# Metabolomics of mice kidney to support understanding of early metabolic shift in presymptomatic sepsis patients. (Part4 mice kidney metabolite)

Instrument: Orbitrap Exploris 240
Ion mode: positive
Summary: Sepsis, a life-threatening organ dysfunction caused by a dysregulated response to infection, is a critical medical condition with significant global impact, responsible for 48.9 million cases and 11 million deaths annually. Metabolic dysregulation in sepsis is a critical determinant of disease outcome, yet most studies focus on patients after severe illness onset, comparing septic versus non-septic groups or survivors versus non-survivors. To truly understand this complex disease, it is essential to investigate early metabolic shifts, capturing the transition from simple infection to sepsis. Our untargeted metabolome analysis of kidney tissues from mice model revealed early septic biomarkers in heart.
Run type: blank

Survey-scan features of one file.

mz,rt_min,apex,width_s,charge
117.959,0.15,5.3e5,4,-
159.013,0.25,7.4e5,32,1
117.959,0.28,2.4e6,6,1
132.958,0.28,2.0e6,11,1
150.969,0.28,1.1e6,12,1
89.964,0.28,7.7e5,8,-
79.956,0.28,5.0e5,17,-
117.959,0.43,1.4e6,6,-
117.959,0.72,1.4e6,6,-
89.964,0.72,6.7e5,25,-
117.959,0.85,1.4e6,10,-
117.959,0.95,1.5e6,7,-
84.960,1.01,1.1e6,4,-
89.964,1.18,8.3e5,40,1
153.092,1.22,1.3e6,3,1
117.959,1.37,1.6e6,23,-
171.169,1.39,5.3e8,3,1
170.163,1.39,5.9e6,3,-
103.039,1.39,3.2e6,3,1
69.137,1.39,1.6e6,3,-
341.331,1.39,1.4e6,3,-
172.167,1.39,1.2e6,3,-
111.148,1.39,1.0e6,3,-
89.964,1.48,6.1e5,3,-
69.045,1.53,6.3e5,151,-
162.956,1.56,5.3e5,4,-
462.825,1.56,4.9e5,4,1
74.096,1.73,1.5e6,3,1
80.049,1.85,1.1e6,8,1
222.112,1.87,1.1e6,23,1
80.049,1.88,1.2e6,6,1
224.128,1.91,8.3e6,9,1
117.959,1.91,1.2e6,6,-
117.959,2.07,1.2e6,7,-
117.959,2.52,1.4e6,28,-
117.959,3.11,1.6e6,33,-
89.964,3.11,8.1e5,151,-
117.959,3.45,1.5e6,19,-
117.959,3.61,1.4e6,21,-
96.159,3.97,1.2e6,2,-
242.089,4.02,6.5e5,5,1
142.165,4.03,1.7e7,5,1
96.159,4.03,9.2e6,5,1
141.158,4.04,2.6e6,5,-
95.153,4.04,1.5e6,5,1
117.959,4.17,1.3e6,9,-
222.112,4.22,3.6e6,5,1
224.128,4.29,2.2e7,6,1
80.049,4.29,2.3e6,3,1
69.045,4.31,5.5e5,9,-
167.091,4.36,6.6e5,14,1
189.073,4.37,6.7e5,12,1
80.049,4.42,1.5e6,3,-
118.086,4.46,9.6e5,19,-
117.959,4.47,1.1e6,7,-
194.117,4.76,7.8e6,7,1
80.049,4.77,7.4e5,6,-
252.159,4.87,9.6e5,7,1
117.959,4.87,8.7e5,6,-
80.049,4.98,6.5e5,3,-
117.959,5.04,8.2e5,5,-
80.049,5.10,6.3e5,19,-
117.959,5.16,8.3e5,7,-
208.133,5.23,1.2e6,5,1
151.096,5.23,1.0e6,11,1
117.959,5.23,7.7e5,4,-
223.117,5.29,9.7e5,23,-
117.959,5.29,7.8e5,6,-
192.138,5.33,8.5e5,5,1
117.959,5.45,7.7e5,11,-
80.049,5.46,5.5e5,15,-
252.159,5.50,7.0e5,7,1
174.136,5.52,1.4e8,3,1
128.131,5.52,4.7e7,3,1
127.125,5.52,1.0e7,3,-
196.118,5.52,4.9e6,3,1
574.314,5.52,2.4e6,3,1
157.110,5.52,2.2e6,3,1
274.061,5.52,1.5e6,3,1
401.185,5.52,1.2e6,3,1
156.104,5.52,1.0e6,3,-
746.435,5.52,8.7e5,3,1
137.087,5.52,8.2e5,3,1
596.296,5.52,8.0e5,3,1
347.266,5.52,7.4e5,3,-
601.273,5.52,7.2e5,2,-
823.344,5.52,6.3e5,3,-
612.264,5.52,5.8e5,3,2
600.771,5.52,5.2e5,2,-
558.342,5.52,5.2e5,3,1
173.130,5.53,8.8e6,3,-
573.306,5.53,1.0e6,3,-
126.118,5.53,8.4e5,3,-
69.045,5.66,6.3e5,77,-
89.060,5.67,4.9e5,3,1
195.123,5.68,5.0e6,4,1
117.959,5.68,6.8e5,16,-
80.049,5.73,5.2e5,4,-
118.086,5.74,9.6e5,110,-
80.049,5.81,5.1e5,18,-
117.959,5.92,6.5e5,6,-
253.128,5.92,6.2e5,3,1
239.149,6.00,5.0e6,4,1
225.121,6.13,7.6e5,6,1
159.065,6.15,3.9e6,4,1
199.058,6.15,2.5e6,6,1
316.212,6.17,5.4e5,3,1
117.055,6.19,1.5e6,4,1
155.154,6.20,6.2e6,3,1
283.175,6.21,2.8e6,4,1
300.202,6.21,2.0e6,4,1
358.207,6.31,6.2e5,3,1
130.159,6.36,2.0e6,3,1
344.228,6.37,3.9e6,3,1
327.201,6.37,1.2e6,3,1
114.091,6.37,1.2e6,8,1
272.186,6.39,7.7e5,3,1
402.233,6.43,6.7e5,4,1
388.254,6.49,6.0e6,3,1
205.083,6.49,1.5e6,4,1
117.070,6.49,8.9e5,4,1
371.228,6.49,6.5e5,3,-
227.175,6.51,3.4e6,4,1
174.149,6.53,8.1e5,3,-
432.280,6.58,3.0e6,3,1
476.307,6.66,2.5e6,3,1
520.333,6.73,2.0e6,3,1
275.113,6.73,7.1e5,6,1
340.260,6.75,6.6e5,3,1
206.154,6.75,5.0e5,3,1
315.105,6.78,7.3e5,6,1
564.359,6.79,1.6e6,3,1
608.385,6.83,1.1e6,3,1
170.118,6.84,3.7e6,3,1
210.110,6.84,8.3e5,3,1
188.128,6.84,7.0e5,3,-
172.133,6.87,2.1e6,5,1
194.115,6.87,2.1e6,4,-
226.141,6.87,1.5e6,4,1
155.107,6.87,1.1e6,5,1
173.117,6.87,6.7e5,4,1
652.412,6.88,7.5e5,3,1
159.065,6.90,6.4e6,3,1
236.113,6.90,4.7e6,3,1
267.132,6.90,2.6e6,3,1
200.128,6.90,1.7e6,3,1
245.150,6.90,6.6e5,3,-
241.068,6.90,6.1e5,3,-
696.438,6.91,5.0e5,3,1
217.107,6.92,2.0e6,3,1
276.181,6.95,1.3e6,3,1
379.249,6.96,5.9e5,3,2
132.958,6.98,1.4e6,130,1
401.262,6.99,7.9e5,3,2
320.207,7.00,1.6e6,3,1
423.275,7.01,9.7e5,3,2
445.288,7.04,1.0e6,3,2
203.121,7.05,2.6e6,3,1
364.233,7.06,6.1e5,3,-
467.301,7.07,1.1e6,3,2
453.344,7.07,4.9e5,3,1
489.315,7.09,9.7e5,3,2
88.021,7.10,9.6e5,3,-
241.204,7.11,3.7e6,3,2
511.328,7.11,9.9e5,3,2
159.065,7.14,3.0e6,4,1
533.341,7.14,9.8e5,3,2
219.138,7.14,9.0e5,3,-
335.134,7.14,6.5e5,3,-
280.238,7.14,5.6e5,3,-
352.160,7.15,3.1e7,3,1
275.113,7.15,1.6e7,3,1
357.116,7.15,7.8e6,3,1
373.090,7.15,1.4e6,3,1
366.176,7.15,1.1e6,4,1
555.354,7.15,1.1e6,3,2
229.227,7.15,9.2e5,3,-
241.141,7.16,5.9e5,4,-
577.367,7.17,8.1e5,3,2
223.130,7.17,6.5e5,5,-
209.201,7.18,7.2e6,3,1
599.380,7.18,7.2e5,3,2
621.393,7.19,7.0e5,3,-
251.185,7.21,1.9e6,5,1
218.211,7.23,5.1e6,3,1
233.115,7.23,5.7e5,3,-
199.094,7.24,6.3e5,5,-
183.078,7.25,3.2e6,3,-
155.047,7.25,1.3e6,3,-
177.112,7.25,1.3e6,3,-
103.039,7.25,1.2e6,3,-
127.015,7.25,5.8e5,3,-
161.096,7.27,4.1e6,3,1
88.021,7.27,1.4e6,3,-
181.071,7.27,1.4e6,3,-
189.037,7.27,1.4e6,3,-
163.060,7.27,1.2e6,3,-
179.107,7.27,1.0e6,3,-
868.516,7.27,4.9e5,3,-
223.130,7.28,1.0e6,3,-
